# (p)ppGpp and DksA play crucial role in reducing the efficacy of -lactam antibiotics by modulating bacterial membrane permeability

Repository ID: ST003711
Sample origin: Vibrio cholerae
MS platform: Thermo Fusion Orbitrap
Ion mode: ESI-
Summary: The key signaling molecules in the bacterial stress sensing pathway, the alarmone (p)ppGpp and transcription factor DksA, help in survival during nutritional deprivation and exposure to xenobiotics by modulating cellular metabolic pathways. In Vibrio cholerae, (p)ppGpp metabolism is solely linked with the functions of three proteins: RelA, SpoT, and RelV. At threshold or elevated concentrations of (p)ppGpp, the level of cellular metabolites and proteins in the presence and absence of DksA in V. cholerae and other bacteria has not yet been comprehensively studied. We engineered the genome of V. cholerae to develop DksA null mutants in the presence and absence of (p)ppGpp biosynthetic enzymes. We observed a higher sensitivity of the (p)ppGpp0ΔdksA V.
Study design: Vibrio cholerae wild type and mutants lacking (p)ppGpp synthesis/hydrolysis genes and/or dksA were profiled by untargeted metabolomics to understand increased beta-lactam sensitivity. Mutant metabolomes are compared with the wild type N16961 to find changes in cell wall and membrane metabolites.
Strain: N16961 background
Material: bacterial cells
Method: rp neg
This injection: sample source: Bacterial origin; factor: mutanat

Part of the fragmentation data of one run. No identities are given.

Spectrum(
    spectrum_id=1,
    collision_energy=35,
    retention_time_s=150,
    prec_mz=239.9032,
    data={86.9060: 72, 149.9799: 73, 149.9996: 100, 150.0058: 96, 164.0762: 74, 173.2047: 81, 195.1096: 75}
)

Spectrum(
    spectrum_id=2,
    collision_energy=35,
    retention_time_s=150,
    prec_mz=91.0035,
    data={53.3726: 89, 66.1715: 99, 66.5910: 99, 73.4345: 100}
)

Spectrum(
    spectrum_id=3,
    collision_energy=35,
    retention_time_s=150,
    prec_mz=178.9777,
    data={90.9978: 100, 104.9185: 12, 118.1198: 11, 128.9333: 9, 134.9035: 11, 134.9877: 94, 150.9385: 9, 178.9774: 16}
)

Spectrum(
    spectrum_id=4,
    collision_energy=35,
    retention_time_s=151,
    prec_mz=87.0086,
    data={53.1784: 94, 54.1725: 88, 56.0019: 94, 56.2093: 100, 65.8741: 83, 79.2325: 91}
)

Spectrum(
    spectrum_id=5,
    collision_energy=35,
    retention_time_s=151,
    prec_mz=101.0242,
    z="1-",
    data={51.2320: 100, 56.2777: 78, 56.2904: 78, 62.4718: 76, 69.4067: 90, 86.5377: 87, 92.5296: 98, 98.8524: 90}
)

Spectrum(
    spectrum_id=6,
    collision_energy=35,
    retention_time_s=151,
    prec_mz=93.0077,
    data={50.8472: 76, 50.8932: 100, 51.3837: 79, 52.8637: 79, 60.0546: 77, 64.8279: 79, 65.4628: 84, 66.3611: 82, 78.0697: 79, 82.1690: 86}
)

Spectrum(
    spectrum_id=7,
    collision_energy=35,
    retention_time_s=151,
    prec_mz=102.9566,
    data={57.7766: 73, 70.1205: 88, 71.7000: 90, 83.5799: 81, 98.9010: 100}
)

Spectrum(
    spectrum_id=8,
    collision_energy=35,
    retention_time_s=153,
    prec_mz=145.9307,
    data={61.9880: 100, 74.9763: 43, 80.0149: 41, 80.9957: 48, 82.0943: 47, 94.9769: 45, 100.9329: 54, 112.0613: 41, 114.9715: 44}
)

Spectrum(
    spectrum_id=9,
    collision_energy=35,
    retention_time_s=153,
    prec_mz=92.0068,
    data={82.4097: 100}
)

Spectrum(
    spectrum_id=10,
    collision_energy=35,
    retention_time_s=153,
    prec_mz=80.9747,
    data={56.2677: 84, 62.2946: 100, 71.6285: 98}
)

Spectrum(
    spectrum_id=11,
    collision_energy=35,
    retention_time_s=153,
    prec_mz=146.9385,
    data={61.9881: 100}
)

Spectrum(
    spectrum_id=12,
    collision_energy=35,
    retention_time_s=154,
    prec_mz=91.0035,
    data={55.4065: 89, 60.6086: 88, 68.4496: 97, 70.5287: 86, 71.1136: 98, 79.7133: 90, 81.8231: 96, 87.7239: 100}
)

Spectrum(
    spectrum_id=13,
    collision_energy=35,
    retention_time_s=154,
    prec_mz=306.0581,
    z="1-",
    data={61.9881: 100}
)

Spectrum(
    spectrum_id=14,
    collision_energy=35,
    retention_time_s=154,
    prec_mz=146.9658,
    data={61.9881: 100}
)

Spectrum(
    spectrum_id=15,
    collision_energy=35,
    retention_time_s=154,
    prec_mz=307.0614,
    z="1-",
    data={61.9881: 100, 102.9567: 3, 214.9263: 5}
)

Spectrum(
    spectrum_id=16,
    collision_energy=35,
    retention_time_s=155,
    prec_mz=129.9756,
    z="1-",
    data={59.9515: 2, 61.9881: 100, 62.9550: 2, 69.0229: 2}
)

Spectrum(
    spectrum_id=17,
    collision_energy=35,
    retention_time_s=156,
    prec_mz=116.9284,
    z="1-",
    data={50.0488: 3, 69.0229: 2, 73.0290: 11, 99.0602: 3, 99.9255: 100, 116.9282: 80}
)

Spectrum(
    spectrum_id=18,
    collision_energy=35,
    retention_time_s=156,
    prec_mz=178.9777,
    data={51.9289: 8, 74.8832: 10, 90.9978: 100, 127.1055: 10, 134.9877: 73}
)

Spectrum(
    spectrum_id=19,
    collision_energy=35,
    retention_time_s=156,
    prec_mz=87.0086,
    data={54.3050: 68, 56.7191: 71, 60.8562: 80, 66.4512: 76, 71.6456: 100}
)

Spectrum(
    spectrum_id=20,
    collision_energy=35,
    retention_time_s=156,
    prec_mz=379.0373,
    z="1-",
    data={75.9200: 29, 110.0243: 75, 111.0195: 50, 116.9255: 29, 174.9557: 62, 200.0569: 32, 200.9891: 82, 222.0799: 26, 243.0618: 100, 333.0323: 63}
)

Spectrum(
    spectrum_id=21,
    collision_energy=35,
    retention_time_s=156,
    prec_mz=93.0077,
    data={51.3319: 81, 73.9891: 93, 83.9811: 100, 85.0985: 97}
)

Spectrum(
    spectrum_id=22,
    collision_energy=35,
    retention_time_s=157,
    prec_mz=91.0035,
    data={56.6810: 79, 56.7628: 80, 66.0844: 100, 78.6143: 95}
)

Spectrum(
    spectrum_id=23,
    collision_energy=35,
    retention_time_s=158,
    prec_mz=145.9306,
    data={61.9879: 100, 75.4105: 42, 92.4290: 46, 119.0264: 49}
)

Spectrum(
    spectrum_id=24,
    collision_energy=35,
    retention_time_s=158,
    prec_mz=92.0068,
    data={55.1818: 98, 57.2320: 91, 57.8816: 93, 75.1846: 91, 81.3122: 100}
)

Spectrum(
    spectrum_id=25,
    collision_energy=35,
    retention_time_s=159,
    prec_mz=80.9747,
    data={51.2566: 65, 52.9687: 71, 56.2783: 100, 57.5918: 81, 64.0497: 71}
)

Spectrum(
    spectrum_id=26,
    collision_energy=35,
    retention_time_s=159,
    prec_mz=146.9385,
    data={61.9881: 100}
)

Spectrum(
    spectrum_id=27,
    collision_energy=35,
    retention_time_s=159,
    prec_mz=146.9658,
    data={61.9881: 100}
)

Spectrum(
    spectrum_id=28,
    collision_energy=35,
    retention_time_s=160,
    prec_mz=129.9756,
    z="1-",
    data={61.9881: 100, 65.3126: 2}
)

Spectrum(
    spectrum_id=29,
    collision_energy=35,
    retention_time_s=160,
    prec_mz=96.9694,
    data={78.9588: 100, 79.9571: 81, 92.1151: 4}
)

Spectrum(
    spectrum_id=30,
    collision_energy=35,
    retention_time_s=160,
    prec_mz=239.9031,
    data={60.6776: 81, 93.9262: 100, 106.5024: 80, 113.0445: 83, 118.1894: 83, 162.6199: 78, 190.3385: 75, 222.5305: 76}
)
